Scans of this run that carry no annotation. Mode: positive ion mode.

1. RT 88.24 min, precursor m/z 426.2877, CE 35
mz: [148.899, 201.124, 203.233, 220.263, 245.278, 272.261, 296.098, 333.083, 337.123, 338.976, 357.022, 366.249, 385.144, 387.800, 390.687, 397.463, 407.873, 424.369]
rel: [15, 22, 29, 22, 77, 19, 16, 24, 16, 62, 25, 19, 15, 20, 47, 14, 100, 15]

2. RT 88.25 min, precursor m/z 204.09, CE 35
mz: [95.937, 96.916, 113.892, 114.894, 122.006, 126.008, 126.980, 137.999, 143.997, 145.111, 150.075, 156.021, 162.027, 162.900, 168.022, 186.050]
rel: [15, 2, 72, 2, 1, 21, 6, 28, 22, 1, 12, 17, 6, 2, 100, 34]

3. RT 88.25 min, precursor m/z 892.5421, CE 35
mz: [313.258, 327.338, 416.929, 552.167, 567.381, 611.210, 632.048, 681.050, 761.432, 873.888, 875.396]
rel: [7, 7, 7, 11, 8, 3, 5, 7, 9, 9, 100]

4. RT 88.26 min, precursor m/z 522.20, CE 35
mz: [183.962, 223.153, 265.064, 348.784, 372.671, 378.340, 379.418, 416.184, 435.815, 458.869, 475.389, 478.523, 495.552, 502.409, 503.468, 504.446]
rel: [13, 3, 4, 5, 7, 6, 5, 4, 7, 4, 10, 20, 3, 14, 100, 75]

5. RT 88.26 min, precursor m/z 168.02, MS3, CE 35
mz: [79.944, 107.829, 109.972, 121.877, 124.068, 126.121, 127.109, 138.108, 139.951, 149.725]
rel: [3, 4, 100, 32, 13, 61, 14, 48, 4, 41]

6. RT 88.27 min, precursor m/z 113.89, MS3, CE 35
mz: [95.937]
rel: [100]

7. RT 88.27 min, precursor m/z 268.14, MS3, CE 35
mz: [120.040, 184.117, 212.054, 252.211]
rel: [1, 2, 100, 6]

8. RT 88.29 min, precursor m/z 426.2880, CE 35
mz: [234.249, 239.979, 287.301, 297.763, 307.815, 336.253, 339.241, 354.418, 369.009, 379.400, 382.352, 390.959, 394.851, 402.926, 408.252, 409.178, 410.944]
rel: [7, 4, 4, 3, 5, 44, 23, 12, 10, 22, 7, 14, 7, 7, 100, 8, 7]

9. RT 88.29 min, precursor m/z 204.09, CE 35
mz: [95.935, 96.917, 110.015, 113.972, 125.915, 126.986, 128.868, 138.004, 143.960, 144.881, 150.113, 156.025, 162.188, 162.983, 167.996, 186.063, 189.174]
rel: [19, 3, 3, 74, 28, 6, 2, 40, 20, 3, 11, 21, 2, 1, 100, 35, 2]

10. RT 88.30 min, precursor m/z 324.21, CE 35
mz: [212.073, 268.164, 306.251]
rel: [3, 100, 2]

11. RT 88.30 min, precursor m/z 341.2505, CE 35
mz: [109.109, 138.899, 164.962, 174.118, 175.049, 181.231, 243.139, 283.269, 285.232, 286.800, 289.281, 297.295, 299.216, 301.271, 307.249, 325.230]
rel: [3, 1, 2, 1, 6, 4, 2, 1, 2, 1, 4, 2, 1, 4, 6, 100]

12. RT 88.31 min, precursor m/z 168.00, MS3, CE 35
mz: [98.036, 110.093, 121.672, 124.824, 126.087, 126.846, 137.940, 139.910, 150.009]
rel: [3, 100, 5, 15, 62, 54, 46, 6, 61]

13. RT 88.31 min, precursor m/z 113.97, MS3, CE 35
mz: [95.950, 105.895]
rel: [100, 2]

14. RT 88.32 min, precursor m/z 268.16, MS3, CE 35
mz: [212.051, 252.191]
rel: [100, 6]

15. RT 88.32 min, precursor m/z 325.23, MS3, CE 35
mz: [88.380, 116.969, 121.067, 149.938, 157.157, 164.754, 169.022, 184.068, 185.347, 207.225, 230.866, 243.401, 247.230, 249.392, 281.167, 299.424, 307.294, 316.707]
rel: [3, 10, 5, 3, 11, 3, 4, 6, 2, 5, 2, 2, 18, 11, 5, 10, 100, 6]

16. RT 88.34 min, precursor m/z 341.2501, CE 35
mz: [121.068, 134.967, 149.120, 156.919, 172.926, 175.184, 187.150, 190.943, 210.989, 223.084, 247.301, 285.171, 295.179, 299.140, 305.282, 323.337]
rel: [2, 1, 1, 6, 1, 1, 2, 1, 3, 1, 6, 1, 1, 1, 4, 100]

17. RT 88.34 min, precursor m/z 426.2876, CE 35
mz: [145.146, 186.826, 191.861, 199.906, 267.208, 273.151, 281.270, 321.385, 328.183, 354.205, 355.159, 357.344, 366.318, 384.864, 390.289, 395.333, 408.065, 409.067]
rel: [5, 6, 7, 8, 16, 7, 18, 4, 4, 5, 10, 17, 12, 24, 7, 6, 100, 32]

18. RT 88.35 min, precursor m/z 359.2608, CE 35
mz: [121.032, 125.031, 135.114, 169.009, 175.091, 186.904, 188.985, 208.086, 211.032, 230.035, 233.266, 247.116, 265.214, 267.282, 307.852, 315.215, 317.296, 341.238]
rel: [2, 2, 2, 4, 2, 1, 2, 2, 3, 2, 4, 4, 9, 2, 3, 2, 2, 100]

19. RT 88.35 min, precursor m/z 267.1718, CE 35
mz: [154.901, 179.162, 210.972, 249.087]
rel: [30, 1, 100, 7]

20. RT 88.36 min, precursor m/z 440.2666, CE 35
mz: [129.012, 161.041, 191.171, 273.059, 277.304, 318.247, 328.393, 335.384, 339.284, 350.236, 386.668, 390.803, 396.428, 404.967, 417.720, 421.184, 422.059, 423.117]
rel: [34, 13, 11, 11, 43, 13, 8, 10, 22, 12, 12, 13, 13, 15, 11, 15, 100, 13]

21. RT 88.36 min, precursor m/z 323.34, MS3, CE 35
mz: [130.951, 135.204, 154.927, 157.002, 169.041, 175.032, 183.081, 193.230, 197.081, 211.109, 225.099, 245.192, 247.274, 279.346, 281.287, 287.173, 295.196, 305.333]
rel: [6, 8, 8, 6, 26, 8, 56, 5, 45, 5, 5, 22, 12, 8, 6, 16, 19, 100]

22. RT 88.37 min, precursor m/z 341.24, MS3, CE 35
mz: [106.993, 110.627, 135.141, 145.063, 148.953, 161.181, 187.099, 189.223, 208.851, 233.228, 243.371, 249.256, 251.385, 285.228, 313.296, 323.295]
rel: [7, 11, 10, 12, 10, 7, 19, 18, 8, 38, 8, 20, 55, 7, 2, 100]

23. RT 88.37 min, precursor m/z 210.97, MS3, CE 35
mz: [98.875, 154.944, 168.014, 201.106]
rel: [25, 100, 4, 2]

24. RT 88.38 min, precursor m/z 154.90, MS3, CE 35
mz: [98.874]
rel: [100]

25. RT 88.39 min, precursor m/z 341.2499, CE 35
mz: [143.135, 156.925, 173.042, 187.117, 223.064, 247.270, 267.065, 285.166, 295.260, 305.160, 323.273]
rel: [1, 3, 2, 4, 2, 3, 1, 1, 1, 3, 100]

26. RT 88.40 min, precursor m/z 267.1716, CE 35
mz: [98.883, 154.870, 210.896, 249.292]
rel: [9, 29, 100, 4]

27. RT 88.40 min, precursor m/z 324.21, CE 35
mz: [212.047, 268.118, 306.075]
rel: [4, 100, 3]

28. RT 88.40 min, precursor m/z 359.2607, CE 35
mz: [120.964, 187.083, 200.055, 233.224, 251.219, 265.262, 268.847, 273.284, 313.385, 315.290, 323.207, 327.326, 341.235]
rel: [2, 1, 2, 2, 30, 11, 2, 1, 2, 4, 4, 1, 100]

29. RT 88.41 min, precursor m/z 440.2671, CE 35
mz: [173.049, 175.114, 187.030, 259.114, 270.324, 277.179, 297.206, 317.829, 350.211, 371.155, 391.136, 393.242, 395.898, 399.333, 404.941, 408.896, 421.486, 422.239]
rel: [15, 17, 19, 17, 13, 15, 47, 10, 26, 9, 29, 14, 13, 20, 21, 13, 30, 100]

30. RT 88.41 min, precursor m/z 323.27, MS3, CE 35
mz: [130.973, 135.076, 147.002, 167.046, 168.982, 171.020, 175.086, 183.095, 197.124, 211.177, 245.269, 247.211, 253.313, 277.484, 279.307, 287.275, 295.168, 305.328]
rel: [9, 7, 11, 11, 15, 10, 9, 100, 43, 9, 18, 26, 11, 14, 9, 20, 11, 72]

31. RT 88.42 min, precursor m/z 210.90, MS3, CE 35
mz: [98.884, 154.920]
rel: [47, 100]

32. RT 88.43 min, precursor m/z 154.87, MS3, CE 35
mz: [98.962]
rel: [100]

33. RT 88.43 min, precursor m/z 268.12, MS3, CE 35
mz: [183.910, 195.888, 212.109, 252.154]
rel: [1, 1, 100, 6]

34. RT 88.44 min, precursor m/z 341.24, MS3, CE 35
mz: [121.018, 133.008, 147.009, 149.184, 159.091, 160.935, 173.118, 191.068, 215.250, 229.046, 233.050, 247.309, 251.248, 276.976, 281.325, 295.348, 313.448, 323.422]
rel: [41, 17, 27, 25, 25, 12, 37, 41, 51, 9, 62, 88, 100, 20, 25, 17, 48, 87]

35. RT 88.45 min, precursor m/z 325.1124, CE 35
mz: [126.957, 162.957, 217.078, 225.231, 229.085, 240.928, 247.308, 253.104, 257.237, 268.156, 269.245, 271.079, 277.000, 279.294, 280.145, 288.233, 288.920, 307.162]
rel: [4, 11, 1, 2, 2, 3, 1, 9, 1, 100, 51, 22, 1, 2, 1, 11, 83, 19]

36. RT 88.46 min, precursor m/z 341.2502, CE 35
mz: [135.003, 143.059, 157.022, 172.982, 183.128, 211.110, 245.228, 247.212, 305.339, 323.290]
rel: [1, 1, 3, 1, 1, 1, 2, 4, 3, 100]

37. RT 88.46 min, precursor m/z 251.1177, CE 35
mz: [167.096, 167.932, 185.106, 194.963, 205.104, 208.100, 213.005, 222.074, 223.143, 233.159, 236.041]
rel: [98, 1, 10, 100, 1, 2, 11, 28, 8, 9, 4]

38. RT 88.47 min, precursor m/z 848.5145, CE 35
mz: [367.344, 385.143, 415.453, 445.325, 611.010, 637.255, 655.425, 683.469, 727.459, 831.424]
rel: [3, 6, 15, 6, 3, 3, 14, 7, 25, 100]

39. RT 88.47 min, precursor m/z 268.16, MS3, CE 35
mz: [184.121, 212.155, 252.164]
rel: [3, 100, 8]

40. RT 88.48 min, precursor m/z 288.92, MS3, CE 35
mz: [127.030, 233.064, 251.900, 253.078, 271.036]
rel: [12, 16, 17, 100, 19]

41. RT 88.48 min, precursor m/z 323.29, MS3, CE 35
mz: [141.003, 145.164, 154.920, 169.119, 183.021, 193.141, 197.052, 203.294, 245.309, 247.300, 255.139, 267.281, 277.394, 281.465, 287.441, 295.298, 303.381, 305.319]
rel: [7, 7, 10, 25, 90, 8, 45, 7, 8, 23, 14, 9, 7, 11, 14, 10, 6, 100]

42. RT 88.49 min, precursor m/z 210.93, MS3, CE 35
mz: [98.944, 154.275, 154.910, 166.638]
rel: [10, 5, 100, 1]

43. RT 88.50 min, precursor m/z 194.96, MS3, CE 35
mz: [167.057, 185.074]
rel: [100, 13]

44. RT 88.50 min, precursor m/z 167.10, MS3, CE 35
mz: [139.972]
rel: [100]

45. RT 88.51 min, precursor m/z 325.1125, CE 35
mz: [126.982, 144.932, 181.078, 199.099, 212.140, 216.988, 241.056, 247.227, 253.051, 257.934, 258.977, 268.175, 269.170, 271.033, 279.172, 288.816, 307.110]
rel: [1, 4, 1, 2, 5, 1, 1, 2, 4, 4, 6, 100, 50, 13, 1, 58, 15]

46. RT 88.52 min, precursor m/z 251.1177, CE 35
mz: [167.078, 185.108, 195.037, 195.965, 210.107, 213.018, 221.925, 223.079, 233.208]
rel: [84, 8, 100, 2, 1, 4, 23, 9, 8]

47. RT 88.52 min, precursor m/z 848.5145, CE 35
mz: [308.998, 373.142, 397.142, 417.270, 441.228, 504.988, 506.918, 549.138, 567.721, 577.268, 593.266, 681.297, 683.271, 727.250, 743.400, 770.978, 813.404, 831.357]
rel: [2, 4, 3, 5, 3, 3, 2, 2, 1, 4, 3, 3, 2, 8, 3, 2, 3, 100]

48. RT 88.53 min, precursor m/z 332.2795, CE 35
mz: [85.112, 187.209, 195.226, 207.069, 225.112, 238.115, 239.194, 265.305, 266.111, 269.197, 279.230, 282.986, 287.768, 296.133, 297.225, 303.332, 314.079, 314.969]
rel: [13, 12, 24, 8, 7, 18, 12, 14, 11, 14, 100, 23, 17, 9, 23, 12, 91, 65]

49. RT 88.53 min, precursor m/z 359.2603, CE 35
mz: [121.079, 123.092, 173.113, 194.188, 211.065, 239.101, 251.246, 253.239, 269.142, 289.151, 299.204, 313.001, 315.313, 323.111, 327.829, 341.239, 342.258]
rel: [1, 1, 2, 1, 3, 1, 45, 2, 1, 2, 2, 4, 2, 4, 1, 100, 3]

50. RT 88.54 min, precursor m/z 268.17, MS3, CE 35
mz: [166.063, 196.263, 212.050, 252.145]
rel: [1, 2, 100, 3]

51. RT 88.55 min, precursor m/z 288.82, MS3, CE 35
mz: [145.092, 172.723, 207.125, 213.162, 222.700, 252.945, 271.242]
rel: [17, 60, 100, 31, 35, 87, 98]

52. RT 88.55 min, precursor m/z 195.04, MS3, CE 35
mz: [167.002, 185.087]
rel: [100, 16]

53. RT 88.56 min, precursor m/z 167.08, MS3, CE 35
mz: [140.052]
rel: [100]

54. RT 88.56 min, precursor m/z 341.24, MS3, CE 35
mz: [129.014, 151.229, 233.191, 251.306, 254.991, 323.334]
rel: [32, 25, 27, 100, 16, 68]

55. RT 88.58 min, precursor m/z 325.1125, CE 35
mz: [126.982, 144.932, 162.869, 199.152, 212.068, 213.226, 223.096, 228.860, 241.130, 247.221, 252.882, 257.747, 258.955, 268.143, 269.191, 271.009, 288.849, 307.247]
rel: [2, 3, 9, 2, 3, 2, 2, 2, 1, 5, 6, 3, 10, 100, 44, 13, 62, 11]

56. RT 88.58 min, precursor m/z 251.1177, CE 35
mz: [166.964, 167.959, 185.042, 193.024, 194.981, 195.870, 208.069, 208.923, 213.067, 222.187, 223.170, 233.092, 236.127]
rel: [100, 3, 5, 1, 93, 2, 2, 2, 6, 21, 9, 10, 1]

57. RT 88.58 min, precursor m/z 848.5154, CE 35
mz: [313.082, 327.363, 373.254, 397.166, 463.449, 506.010, 507.294, 523.365, 549.111, 621.296, 637.341, 639.121, 727.436, 743.091, 766.052, 787.203, 812.116, 831.359]
rel: [3, 4, 3, 4, 2, 3, 3, 3, 4, 3, 8, 3, 8, 7, 2, 8, 3, 100]

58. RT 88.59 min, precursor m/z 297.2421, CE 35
mz: [139.070, 152.976, 170.913, 183.049, 197.095, 199.048, 203.130, 211.153, 221.195, 225.243, 233.230, 237.221, 239.160, 251.087, 255.310, 261.274, 279.233, 288.113]
rel: [4, 2, 2, 3, 9, 3, 3, 7, 4, 7, 5, 8, 20, 3, 5, 5, 100, 4]

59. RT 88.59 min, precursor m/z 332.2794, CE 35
mz: [113.921, 147.080, 169.029, 199.900, 209.209, 213.138, 222.068, 231.203, 236.992, 239.202, 279.197, 297.013, 300.223, 303.107, 304.069, 304.814, 314.112, 314.989]
rel: [9, 15, 14, 21, 14, 18, 21, 21, 28, 40, 100, 21, 15, 11, 46, 18, 59, 32]

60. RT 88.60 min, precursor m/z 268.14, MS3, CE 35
mz: [120.305, 212.127, 252.295]
rel: [1, 100, 5]

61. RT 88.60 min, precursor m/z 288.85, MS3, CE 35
mz: [132.957, 211.019, 220.675, 223.796, 225.278, 253.500, 259.260, 271.238]
rel: [26, 43, 18, 28, 86, 100, 20, 38]

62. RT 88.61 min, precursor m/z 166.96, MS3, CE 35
mz: [140.048]
rel: [100]

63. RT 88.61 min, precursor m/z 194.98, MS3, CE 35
mz: [167.023, 185.078]
rel: [100, 12]

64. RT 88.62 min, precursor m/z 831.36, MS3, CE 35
mz: [533.229, 639.057, 698.980, 813.715]
rel: [100, 75, 28, 43]

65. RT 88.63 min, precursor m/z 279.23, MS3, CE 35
mz: [108.884, 110.963, 121.238, 123.024, 132.965, 136.927, 147.023, 161.163, 164.929, 183.148, 186.931, 195.049, 203.128, 221.131, 223.163, 237.299, 243.298, 261.295]
rel: [18, 31, 14, 26, 21, 24, 19, 23, 44, 21, 15, 15, 81, 100, 17, 50, 22, 96]

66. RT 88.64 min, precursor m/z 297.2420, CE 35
mz: [122.896, 139.143, 161.141, 165.172, 175.194, 182.952, 191.004, 195.086, 197.055, 199.123, 221.012, 225.163, 233.237, 239.145, 243.026, 261.083, 279.210, 280.066]
rel: [7, 4, 3, 4, 4, 7, 6, 3, 13, 5, 3, 8, 3, 23, 4, 8, 100, 6]

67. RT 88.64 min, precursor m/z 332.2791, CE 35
mz: [113.009, 134.992, 161.062, 164.892, 167.174, 193.099, 209.174, 213.073, 221.248, 223.276, 243.146, 254.759, 266.106, 279.341, 291.276, 301.168, 313.972, 315.210]
rel: [10, 16, 32, 8, 9, 28, 6, 43, 14, 9, 35, 13, 9, 100, 7, 24, 54, 63]

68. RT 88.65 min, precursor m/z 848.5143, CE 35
mz: [265.218, 373.284, 417.375, 418.206, 419.176, 463.039, 529.611, 549.103, 550.289, 551.234, 581.298, 594.357, 637.236, 681.277, 727.302, 728.273, 831.364, 832.448]
rel: [4, 16, 6, 2, 2, 4, 3, 3, 4, 2, 3, 3, 2, 4, 7, 3, 100, 67]

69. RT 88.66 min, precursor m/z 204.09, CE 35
mz: [67.941, 83.933, 95.955, 96.884, 109.942, 113.995, 122.059, 125.906, 127.075, 137.985, 143.972, 144.995, 149.990, 155.945, 162.110, 162.919, 167.890, 186.089]
rel: [2, 2, 20, 2, 2, 73, 1, 17, 1, 30, 18, 3, 11, 20, 2, 2, 100, 33]

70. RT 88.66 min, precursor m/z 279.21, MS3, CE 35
mz: [95.095, 113.104, 121.059, 123.010, 135.104, 136.920, 152.875, 161.009, 165.195, 168.853, 203.306, 207.083, 219.362, 220.989, 235.147, 237.471, 260.857, 261.498]
rel: [35, 26, 65, 32, 29, 31, 36, 28, 32, 56, 64, 28, 27, 61, 29, 37, 100, 42]

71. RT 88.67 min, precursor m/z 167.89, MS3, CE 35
mz: [108.202, 109.987, 122.049, 126.054, 127.001, 138.113, 150.114]
rel: [6, 100, 8, 88, 43, 16, 95]

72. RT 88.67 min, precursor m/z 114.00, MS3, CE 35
mz: [95.849]
rel: [100]

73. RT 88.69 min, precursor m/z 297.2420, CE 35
mz: [139.093, 153.068, 168.991, 181.090, 186.943, 197.103, 211.183, 213.255, 221.236, 225.089, 233.252, 239.074, 243.221, 250.985, 253.120, 255.289, 261.299, 279.213]
rel: [2, 2, 2, 1, 1, 6, 5, 2, 3, 2, 2, 13, 2, 3, 4, 1, 6, 100]

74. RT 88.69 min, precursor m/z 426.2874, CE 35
mz: [126.910, 129.150, 161.011, 290.901, 295.365, 310.202, 335.802, 339.398, 358.941, 366.161, 369.695, 373.446, 385.356, 390.234, 391.204, 407.867, 409.348, 417.222]
rel: [7, 10, 14, 6, 6, 6, 9, 33, 8, 8, 11, 7, 22, 32, 23, 100, 14, 12]

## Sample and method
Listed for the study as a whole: food metagenome, blank sample
Mass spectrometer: LTQ-FT (Thermo Fisher Scientific)
Run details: food: Honey; organism: food metagenome
Project: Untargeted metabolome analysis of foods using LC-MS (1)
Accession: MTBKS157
